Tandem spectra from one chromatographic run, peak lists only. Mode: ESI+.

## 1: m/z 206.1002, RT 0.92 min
188.0704/1000
146.0604/336
118.0635/110
189.0731/92
144.0799/91
159.0919/73
170.0609/56
132.0824/44
142.0648/31
147.0576/24

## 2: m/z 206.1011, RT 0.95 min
188.0707/1000
146.0590/292
189.0725/147
144.0816/128
118.0638/124
159.0913/108
143.0746/68
132.0798/56
170.0589/55
117.0594/37

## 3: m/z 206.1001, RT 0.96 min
188.0708/1000
146.0598/353
159.0919/130
189.0742/116
144.0804/102
118.0645/78
170.0588/66
143.0731/55
147.0633/44
130.0647/31

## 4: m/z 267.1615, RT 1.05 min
250.1426/1000
137.0594/914
251.1565/151
166.0894/118
179.0680/105
89.1079/103
138.0594/70
184.7775/64
122.0332/62
153.0221/56

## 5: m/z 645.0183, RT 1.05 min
645.0128/1000
559.4604/726
407.0105/706
566.4503/706
316.8596/667
130.0376/608
436.1048/608
460.2227/588
318.6888/569
238.9253/549

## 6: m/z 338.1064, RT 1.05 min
338.1017/1000
298.3655/228
269.0814/217
238.9385/161
317.0777/161
312.9591/155
278.9601/150
130.0871/145
314.9364/145
321.1766/130

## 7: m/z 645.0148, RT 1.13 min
560.7722/1000
498.1389/921
83.0180/868
461.8583/816
517.7505/816
341.2209/790
496.2174/790
517.9423/790
572.1851/763
498.4588/737

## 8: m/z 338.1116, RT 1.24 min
338.1086/1000
331.2083/437
141.9861/353
156.0066/328
330.6709/294
156.0512/277
294.1267/277
274.0330/252
183.0005/244
268.9395/244

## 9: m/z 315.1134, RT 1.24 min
149.0584/1000
277.1261/124
125.0386/101
256.0877/92
285.9137/89
228.0575/72
89.0443/69
190.0003/69
250.8895/69
289.0541/69

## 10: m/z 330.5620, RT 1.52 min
162.0545/1000
282.0296/646
300.0416/206
208.0603/177
190.0555/148
210.0497/132
315.7286/116
221.0367/108
163.0577/100
246.0109/100

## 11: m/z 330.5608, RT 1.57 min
162.0547/1000
282.0298/438
208.0620/228
264.0175/196
256.0495/161
190.0490/155
238.0397/147
300.0302/130
163.0630/116
220.0241/86

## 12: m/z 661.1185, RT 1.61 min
453.0628/1000
282.0272/355
471.0759/257
264.0169/197
228.0549/169
532.4021/145
594.5744/142
472.0426/123
472.0824/117
442.4624/107

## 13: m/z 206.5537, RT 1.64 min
162.0555/1000
190.0518/198
163.0588/68
116.0507/46
144.0459/38
134.0569/24
189.9578/24
77.9527/22
184.1036/21

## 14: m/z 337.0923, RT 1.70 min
130.0647/1000
218.0137/417
331.2153/406
184.0000/352
136.0744/340
162.0086/308
295.2068/308
248.8966/297
282.0306/297
177.0131/286

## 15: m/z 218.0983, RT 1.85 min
170.0718/1000
153.0132/466
207.0507/390
161.0617/373
84.9618/363
128.9849/284
189.0453/264
195.0629/182
171.0325/158
104.0294/127

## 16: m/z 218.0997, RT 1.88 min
207.0537/1000
170.0717/685
122.0426/501
189.0433/485
84.9588/430
161.0624/397
115.0760/309
161.0476/285
153.0142/268
146.1134/247

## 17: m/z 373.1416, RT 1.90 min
373.1370/1000
315.1570/126
246.0225/123
324.0805/107
147.0483/98
121.0656/95
369.0204/95
110.9796/88
129.0679/88
234.0249/88

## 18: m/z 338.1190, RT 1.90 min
130.0636/1000
247.1469/402
109.0288/279
179.0265/279
259.1137/279
205.9274/270
222.0358/270
264.0208/270
302.0201/270
288.1250/254

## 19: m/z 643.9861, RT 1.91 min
501.6764/1000
514.6915/1000
528.3738/944
335.0931/917
448.0693/917
440.0109/889
509.5250/861
468.6781/833
259.0859/805
333.0881/805

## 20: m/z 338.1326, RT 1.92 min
287.0376/1000
176.0674/830
276.1190/774
178.0293/660
242.1960/660
225.0648/623
291.0792/604
283.0760/585
242.1581/509
286.9721/509

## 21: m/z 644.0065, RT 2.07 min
644.0096/1000
188.1174/105
340.1527/99
417.4229/96
431.7885/96
456.5605/93
566.8326/93
187.1044/90
347.0255/90
601.8620/90

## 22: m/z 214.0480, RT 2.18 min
214.0477/1000
143.9946/131
107.0849/85
201.9986/74
190.0697/61
167.0719/59
203.0259/52
137.0280/50
204.0347/47
95.0375/45

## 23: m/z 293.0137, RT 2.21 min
293.0177/1000
139.0387/165
280.0341/104
147.0430/102
222.1488/89
215.0119/71
183.0973/69
204.0866/69
239.9924/69
155.0020/63

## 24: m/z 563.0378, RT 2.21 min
293.0118/1000
311.0234/174
295.0046/107
345.0132/97
156.0090/79
271.0321/78
294.0177/66
116.0710/55
292.9566/52
157.0190/51

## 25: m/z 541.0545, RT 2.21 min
271.0339/1000
156.0112/612
273.0285/280
272.0323/240
293.0165/110
158.0083/97
383.9621/82
395.7118/80
482.5656/72
431.6549/67

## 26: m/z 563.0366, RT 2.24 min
293.0139/1000
311.0238/180
294.0183/142
295.0144/141
271.0349/96
293.1393/55
423.5011/40
255.1068/39
213.9863/36
273.9343/32

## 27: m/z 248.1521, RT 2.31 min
225.0909/1000
248.1523/657
229.2025/466
155.1177/304
226.0960/146
119.0493/113
227.1528/85
207.0848/81
112.1121/80
210.0666/77

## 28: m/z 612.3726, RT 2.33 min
118.0867/1000
496.2999/123
385.3945/120
612.3776/120
495.2961/114
260.9906/104
272.1055/104
466.2620/95
303.8365/91
495.0242/91

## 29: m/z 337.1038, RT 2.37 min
337.1041/1000
320.1098/73
318.8057/68
86.0980/59
259.1140/59
123.0547/57
150.0649/57
205.0164/57
319.1428/57
174.9992/52

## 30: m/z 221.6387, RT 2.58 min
107.0489/1000
206.1156/331
121.0643/77
108.0556/59
147.0486/58
100.0775/43
115.9582/42
192.0363/42
204.9307/38
190.0337/37

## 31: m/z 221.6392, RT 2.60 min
107.0485/1000
206.1154/279
108.0507/152
207.1178/112
216.9796/87
121.0635/85
177.0473/67
135.0670/65
148.1069/65
149.1021/63

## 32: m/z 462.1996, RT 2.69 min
459.2203/1000
87.0535/609
205.0512/609
381.1787/609
392.8362/578
363.0869/531
250.0112/500
312.1096/500
359.0386/484
200.1374/469

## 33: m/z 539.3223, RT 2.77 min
539.3232/1000
147.0430/405
171.1463/205
206.1173/164
140.0696/134
393.2813/117
277.1838/109
255.0989/86
265.0172/79
398.1118/76

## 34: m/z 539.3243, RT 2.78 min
539.3212/1000
147.0449/379
171.1467/217
206.1180/189
393.2859/177
277.1875/107
119.0466/57
358.1472/55
205.1346/53
375.2722/52

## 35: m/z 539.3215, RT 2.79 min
539.3247/1000
147.0444/549
393.2825/322
171.1485/307
277.1913/178
206.1201/137
278.1853/129
278.1193/94
423.2217/70
100.0779/69

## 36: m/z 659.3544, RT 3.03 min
659.3630/1000
229.1551/651
228.0987/302
458.4306/222
539.5081/208
610.2407/189
592.0186/179
643.9157/179
333.1378/175
470.1709/175

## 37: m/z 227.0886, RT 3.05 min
227.0876/1000
107.0486/226
179.0020/128
197.0204/97
137.0605/95
206.0733/81
209.0844/81
110.0761/78
142.0542/78
173.0051/78

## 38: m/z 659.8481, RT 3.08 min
659.8577/1000
230.1591/187
226.1535/180
376.2121/162
84.0821/142
120.0790/139
229.1532/134
228.0915/119
260.1459/116
181.1003/114

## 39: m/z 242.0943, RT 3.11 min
242.0957/1000
137.0597/247
179.0036/80
197.0165/74
229.0888/68
218.9184/55
215.0228/49
205.0868/44
138.0630/41
210.0735/40

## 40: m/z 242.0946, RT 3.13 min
242.0940/1000
215.0214/162
197.0121/159
179.0004/156
137.0610/113
122.0473/92
229.0874/88
150.0690/65
174.0414/62
179.0782/60

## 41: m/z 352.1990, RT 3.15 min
182.0795/1000
164.0691/869
136.0751/375
124.0774/255
165.0708/163
263.1644/121
328.7152/113
306.1419/105
268.1221/94
161.0857/87

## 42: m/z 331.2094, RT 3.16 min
331.2101/1000
329.1944/186
262.9196/100
149.0604/96
282.0438/88
123.0478/86
252.0471/73
245.0943/67
146.9949/65
223.9903/61

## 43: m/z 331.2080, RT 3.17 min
331.2094/1000
329.1918/195
149.0312/161
173.0141/136
290.8844/121
175.0525/111
248.0454/111
298.0044/108
283.1846/102
289.0914/99

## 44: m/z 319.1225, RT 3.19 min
302.1036/1000
256.0956/300
188.0661/248
194.0792/243
284.0929/170
257.1205/165
148.0771/162
166.0856/160
229.1031/160
301.1550/147

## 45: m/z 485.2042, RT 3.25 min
378.1518/1000
243.0862/743
379.1601/243
187.1077/183
244.0927/141
379.6899/104
339.1848/85
319.0567/83
431.1153/83
172.0890/79

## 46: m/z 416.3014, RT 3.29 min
416.3011/1000
225.0411/145
391.1190/130
337.1548/127
86.0931/120
255.9842/105
103.1210/102
107.0485/102
153.0148/89
190.0421/89

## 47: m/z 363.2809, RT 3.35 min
363.2854/1000
273.1949/525
345.2487/414
344.2667/242
183.1049/227
274.1679/207
246.0476/182
339.2111/177
283.1045/167
332.1316/167

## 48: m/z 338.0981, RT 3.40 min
285.9505/1000
310.1478/881
315.1614/857
243.0559/810
184.0714/690
245.1251/643
166.0993/595
336.1468/595
191.0181/571
290.8859/571

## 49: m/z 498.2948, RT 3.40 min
339.1664/1000
288.1886/286
160.1339/208
183.1128/208
340.1675/194
498.2919/190
197.1281/173
357.8496/146
289.1946/122
475.0932/122

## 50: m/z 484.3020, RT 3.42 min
484.3033/1000
482.3057/212
89.0596/141
310.0195/113
423.9864/109
380.8183/103
397.2149/103
436.5186/93
266.1522/87
287.2050/87

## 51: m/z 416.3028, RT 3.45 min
416.3005/1000
253.0967/188
215.0108/129
324.1351/125
356.9785/122
346.1358/119
159.1136/116
379.2261/116
118.0872/112
338.8048/112

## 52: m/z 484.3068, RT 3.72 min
484.3040/1000
404.2296/140
213.0854/137
469.2182/122
185.0880/119
161.1337/116
234.1521/113
431.0130/113
374.7696/104
221.0640/101

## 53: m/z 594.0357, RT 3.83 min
343.1644/1000
591.3157/909
592.3234/504
344.1673/438
211.1222/162
269.1304/137
554.2443/127
164.0712/100
283.1467/96
353.4248/96

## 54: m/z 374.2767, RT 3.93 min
355.2624/1000
356.2661/294
213.1636/74
374.2766/65
337.2512/59
145.1014/54
133.1009/48
159.1162/43
245.1532/42
199.1494/39

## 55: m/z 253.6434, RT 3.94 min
242.1361/1000
224.1235/418
233.1264/321
251.1434/244
215.1212/190
170.0758/169
150.0619/164
93.0685/146
121.0401/144
250.1319/126

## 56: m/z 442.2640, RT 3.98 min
442.2635/1000
85.0294/142
416.4934/106
135.0823/103
410.1148/103
406.9662/101
355.2491/96
177.0502/93
247.1301/85
93.0507/83

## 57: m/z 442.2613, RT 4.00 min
442.2642/1000
176.1461/118
353.1890/113
147.0390/103
376.0697/103
366.6567/95
79.0523/93
218.0038/93
413.7043/93
350.6588/90

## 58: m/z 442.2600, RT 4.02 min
442.2629/1000
177.0553/368
319.0642/126
373.0914/101
352.0858/95
325.1104/93
178.0605/89
297.9808/78
440.1707/78
105.0732/76

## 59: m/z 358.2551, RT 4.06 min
358.2593/1000
137.1308/132
205.0113/119
135.1151/102
81.0678/96
356.2375/94
318.9124/83
79.0532/74
85.0264/74
124.0819/74

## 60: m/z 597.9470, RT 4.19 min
89.0594/1000
133.0853/777
177.1125/576
155.0980/404
102.0681/365
124.0806/364
80.0556/258
221.1386/215
146.0945/212
87.0425/181

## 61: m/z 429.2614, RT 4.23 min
429.2610/1000
426.7492/65
417.7541/46
371.2487/34
353.2454/30
355.2751/30
291.0553/29
90.0566/27
427.7470/25
415.2300/24

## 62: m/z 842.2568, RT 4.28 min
133.0860/1000
89.0602/390
221.1373/378
155.0980/322
117.0905/256
397.2350/220
87.0411/196
256.1560/182
177.1063/179
263.1489/161

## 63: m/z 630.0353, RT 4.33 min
133.0852/1000
89.0592/715
177.1110/682
188.1038/345
102.0669/298
146.0918/220
124.0816/213
210.1153/190
168.1080/155
628.0198/150

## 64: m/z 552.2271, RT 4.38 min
529.2116/1000
413.2349/438
530.2136/270
511.1985/250
431.2430/247
395.2229/236
493.1958/232
133.0844/230
414.2420/142
177.1125/131

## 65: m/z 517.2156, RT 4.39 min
142.9387/1000
517.2208/661
400.3347/229
133.0867/226
80.0544/219
174.0686/219
155.0998/197
124.0809/194
417.3343/171
140.0659/161

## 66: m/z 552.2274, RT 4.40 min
529.2106/1000
413.2335/359
530.2122/296
511.1993/208
431.2452/168
493.1901/126
531.2125/126
89.0591/118
395.2258/115
133.0856/91

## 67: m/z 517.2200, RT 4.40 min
142.9385/1000
517.2195/448
146.0926/195
102.0675/181
144.0728/179
468.0199/148
494.1823/126
515.2599/118
295.1453/110
330.2215/110

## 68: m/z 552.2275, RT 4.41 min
529.2121/1000
413.2367/278
511.2011/255
530.2173/226
493.1882/141
531.2092/112
395.2229/84
396.2252/82
431.2428/75
89.0570/57

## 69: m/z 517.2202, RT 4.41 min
142.9386/1000
517.2261/519
357.2721/140
162.1065/130
515.1584/118
177.1075/110
381.3167/105
146.0988/103
333.2022/95
160.9475/88

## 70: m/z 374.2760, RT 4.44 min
355.2604/1000
357.2769/768
109.1007/332
356.2632/254
338.2474/219
147.1087/213
195.1297/213
121.1038/176
91.0521/169
160.1214/166

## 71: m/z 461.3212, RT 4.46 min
461.3250/1000
427.2755/154
389.1834/148
438.0516/133
124.1404/111
427.0769/111
199.1457/105
386.2021/105
261.1495/102
444.1073/99

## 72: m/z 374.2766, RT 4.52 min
355.2615/1000
374.2746/332
356.2657/276
247.1669/117
213.1632/108
211.1474/78
119.0847/77
185.1324/73
147.1144/73
261.1837/69

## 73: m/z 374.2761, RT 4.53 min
355.2619/1000
356.2649/292
374.2761/127
239.1794/117
245.1526/88
213.1634/78
159.1156/75
199.1463/67
145.1006/65
254.2017/65

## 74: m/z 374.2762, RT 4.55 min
355.2622/1000
356.2652/300
374.2756/94
239.1794/92
213.1628/73
145.1000/71
245.1519/71
159.1161/62
254.2019/56
337.2531/55

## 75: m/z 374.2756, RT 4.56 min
355.2622/1000
356.2656/236
245.1526/83
374.2742/81
239.1787/76
213.1622/66
159.1158/62
337.2509/58
199.1469/54
254.2012/53

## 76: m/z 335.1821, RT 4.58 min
335.1810/1000
312.1448/122
329.1319/122
313.3399/114
253.0953/110
318.1878/110
261.1972/106
323.1266/103
203.1150/99
315.6729/95

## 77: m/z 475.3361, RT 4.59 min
475.3376/1000
437.2715/160
308.9297/80
451.0562/67
271.1112/65
97.9935/62
177.0170/60
472.3192/60
217.9372/57
325.1697/55

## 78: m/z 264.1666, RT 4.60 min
242.1369/1000
255.1615/518
224.1268/485
254.1569/159
264.1678/146
204.1382/140
246.1564/136
233.1303/130
127.0387/113
122.0166/106

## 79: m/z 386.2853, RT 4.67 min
386.2905/1000
369.2486/283
384.2755/175
311.1986/130
268.1743/120
351.2247/120
277.0851/117
115.0538/114
178.1699/111
366.8441/111

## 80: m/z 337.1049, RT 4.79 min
337.1048/1000
133.0918/99
228.9218/91
214.9183/77
168.9138/74
335.0991/74
331.2176/62
140.9227/60
177.0918/60
188.9832/60

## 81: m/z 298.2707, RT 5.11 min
280.2625/1000
281.2686/239
238.1449/134
81.0666/126
149.1347/110
293.0935/87
135.1158/84
181.0778/79
163.0719/76
206.9700/73

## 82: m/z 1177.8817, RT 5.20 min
357.2785/1000
785.5900/333
358.2817/254
786.5933/115
375.2848/69
787.5989/67
359.2793/48
339.2702/47
195.1353/24
189.1634/23

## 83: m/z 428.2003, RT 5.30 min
426.2640/1000
285.2451/900
428.1961/219
119.0857/196
409.1638/146
278.9766/133
286.2440/126
189.1592/123
216.0778/120
254.2534/120

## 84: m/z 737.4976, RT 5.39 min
737.5015/1000
424.9068/72
606.0279/68
184.0749/64
410.8700/62
710.6630/62
223.9504/57
438.2041/57
640.7316/55
437.1815/53

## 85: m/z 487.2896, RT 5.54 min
487.2950/1000
443.1989/282
437.1860/187
442.1946/178
450.2240/159
419.1794/143
461.2068/127
465.1742/121
85.0290/108
145.0575/105

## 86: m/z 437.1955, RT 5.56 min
299.2582/1000
422.2665/358
300.2624/199
268.2655/135
216.0649/107
435.3528/104
374.0652/101
402.4957/101
85.1004/98
195.1029/98

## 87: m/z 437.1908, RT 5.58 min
299.2577/1000
422.2760/129
268.2719/117
300.2618/108
85.0294/61
242.1033/61
269.2739/61
379.2260/58
199.0400/55
350.0174/55

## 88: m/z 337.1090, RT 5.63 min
335.1965/1000
162.9318/580
317.1786/551
290.0944/507
206.0557/449
188.9145/435
261.1039/435
178.9356/406
276.9845/406
308.3646/391

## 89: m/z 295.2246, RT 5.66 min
295.2230/1000
255.2323/331
95.0819/178
173.1336/131
159.0523/124
203.1041/121
237.2176/118
109.1009/111
274.1701/108
275.1454/108

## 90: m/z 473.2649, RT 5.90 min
433.2327/1000
85.0281/364
470.3252/354
195.0052/301
313.2781/291
471.3315/286
169.1051/281
434.2322/272
228.9839/219
120.9631/214

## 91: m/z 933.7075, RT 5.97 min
635.4551/1000
355.2160/973
337.2054/510
636.4587/411
356.2192/184
373.2265/99
637.4615/92
338.2097/91
343.2210/79
261.1017/73

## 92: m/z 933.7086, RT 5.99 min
635.4557/1000
355.2155/898
337.2050/425
636.4603/359
356.2193/164
373.2276/107
637.4633/91
338.2087/78
319.1965/70
343.2220/51

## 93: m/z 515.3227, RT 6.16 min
515.3200/1000
104.1093/110
459.2500/98
513.8193/69
512.3104/45
513.3069/34
313.2749/24
512.8164/21
513.6224/20
460.1726/18

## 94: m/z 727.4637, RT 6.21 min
727.4540/1000
641.3456/185
685.2708/105
724.5617/85
184.0646/77
642.3512/74
709.6720/69
562.9061/64
365.2382/62
641.4916/62

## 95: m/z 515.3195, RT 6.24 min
515.3197/1000
459.2485/89
513.8145/80
313.2794/36
460.2583/28
104.1088/23
513.3115/23
245.1420/21
440.3359/19
311.0650/18

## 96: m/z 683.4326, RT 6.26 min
683.4369/1000
597.3300/33
331.1710/32
285.2622/27
304.1930/26
303.1342/22
506.7443/22
224.9540/19
364.2506/19
380.9403/19

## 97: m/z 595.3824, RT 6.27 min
595.3826/1000
509.2740/54
374.2041/26
256.3119/25
237.0244/23
295.1857/22
156.0693/22
293.2082/21
242.2821/21
510.2786/20

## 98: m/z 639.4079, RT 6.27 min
639.4099/1000
337.1047/80
338.1094/46
199.0951/43
213.0901/23
185.2083/22
286.1791/21
417.2746/21
422.7401/21
553.3228/19

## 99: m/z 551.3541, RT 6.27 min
551.3546/1000
465.2429/45
151.8037/24
289.0416/24
137.1351/22
197.0471/20
369.6743/20
420.8567/20
437.2299/20
303.1329/19

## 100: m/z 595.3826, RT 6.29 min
595.3824/1000
593.3707/42
540.8197/40
271.1590/32
243.1176/31
135.0637/29
558.3180/28
339.2270/27
375.2050/26
521.3491/25

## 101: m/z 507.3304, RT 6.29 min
507.3293/1000
142.0267/98
370.3594/24
119.0910/22
247.1255/21
87.0970/20
505.3271/20
348.7661/19
155.0652/18
165.1631/18

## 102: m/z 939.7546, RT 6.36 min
639.4883/1000
640.4922/373
357.2315/313
339.2213/297
375.2423/142
641.4899/81
321.2099/69
345.2391/67
340.2253/61
358.2343/54

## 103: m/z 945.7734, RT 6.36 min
345.2379/1000
639.4891/408
357.2328/341
640.4918/334
641.4852/275
339.2217/275
375.2434/228
645.5060/185
346.2425/158
340.2242/151

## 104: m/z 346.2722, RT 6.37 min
346.2701/1000
318.1870/63
293.2124/56
335.1868/53
219.0198/50
317.1799/49
344.2927/43
326.2692/39
273.1803/37
121.0858/35

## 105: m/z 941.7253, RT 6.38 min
639.4888/1000
357.2325/620
640.4921/440
339.2212/434
375.2429/239
358.2372/135
345.2384/127
641.4800/115
340.2231/78
321.2129/71

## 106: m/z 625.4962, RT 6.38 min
622.0320/1000
323.2554/731
325.2364/294
623.0369/215
324.2598/165
540.0145/71
212.9175/64
331.9532/61
245.9376/58
243.9414/56

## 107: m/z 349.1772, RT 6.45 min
349.1798/1000
107.0881/73
149.0107/64
277.1205/62
332.0260/62
219.0560/60
255.0298/60
166.9987/58
301.1522/58
85.0665/56

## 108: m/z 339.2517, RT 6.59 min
337.1048/1000
339.2491/692
293.2074/99
337.2719/82
264.8932/72
176.1007/55
181.0809/55
257.9395/53
323.1797/51
171.0334/49

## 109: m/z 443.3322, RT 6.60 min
443.3349/1000
229.0538/184
317.1918/139
401.7541/100
401.2233/93
299.1932/87
155.0056/65
441.2619/63
383.2497/59
404.9062/59

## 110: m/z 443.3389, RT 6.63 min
443.3337/1000
90.9767/145
317.2043/115
287.6939/97
173.0216/95
357.2498/92
401.2415/82
441.3831/82
229.0506/80
158.9165/75

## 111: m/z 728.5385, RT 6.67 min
377.2673/1000
374.2596/510
374.7604/222
551.3997/185
378.2701/153
551.9013/120
337.2064/80
375.2617/74
243.1448/68
131.0027/40

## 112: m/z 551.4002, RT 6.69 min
374.2618/1000
374.7603/581
337.2098/197
243.1508/167
197.1236/148
149.0110/132
131.0023/112
81.0698/83
355.2225/83
167.0243/77

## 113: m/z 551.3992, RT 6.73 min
374.2593/1000
374.7601/516
337.2053/288
375.2637/126
206.1265/74
243.1460/70
355.2195/51
338.2116/49
197.1230/48
375.7639/43

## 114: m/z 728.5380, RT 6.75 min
377.2677/1000
374.2593/337
374.7617/169
551.3981/159
378.2707/147
551.9004/117
337.2069/92
375.2621/45
552.4028/42
197.1207/21

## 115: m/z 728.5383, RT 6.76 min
377.2675/1000
374.2602/303
374.7599/158
378.2712/143
551.4008/142
551.8980/98
337.2069/87
552.4031/67
375.2628/49
243.1448/28

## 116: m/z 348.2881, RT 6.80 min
348.2862/1000
133.1040/43
305.1632/42
95.0858/37
227.2006/37
179.1354/33
303.1932/30
326.1975/29
285.1797/28
294.2650/28

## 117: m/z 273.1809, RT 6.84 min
273.1802/1000
230.2220/218
256.2570/62
86.0903/55
188.1949/45
257.2652/45
123.1166/43
212.2119/43
231.2271/41
252.1662/38

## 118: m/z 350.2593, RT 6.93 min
350.2617/1000
231.1451/418
313.2036/262
149.0134/221
223.0520/216
331.2180/211
112.0288/208
239.2380/132
121.0355/110
103.0234/103

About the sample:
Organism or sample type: Homo sapiens
Acquired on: impact
Preparation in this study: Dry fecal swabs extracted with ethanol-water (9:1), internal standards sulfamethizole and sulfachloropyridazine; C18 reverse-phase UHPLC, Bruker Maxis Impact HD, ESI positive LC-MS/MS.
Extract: ethanol-water (9:1)
Material: feces
Clinical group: healthy
Time: day 6
Method: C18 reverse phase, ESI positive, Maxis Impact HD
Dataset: Malawi Legume Study
Accession: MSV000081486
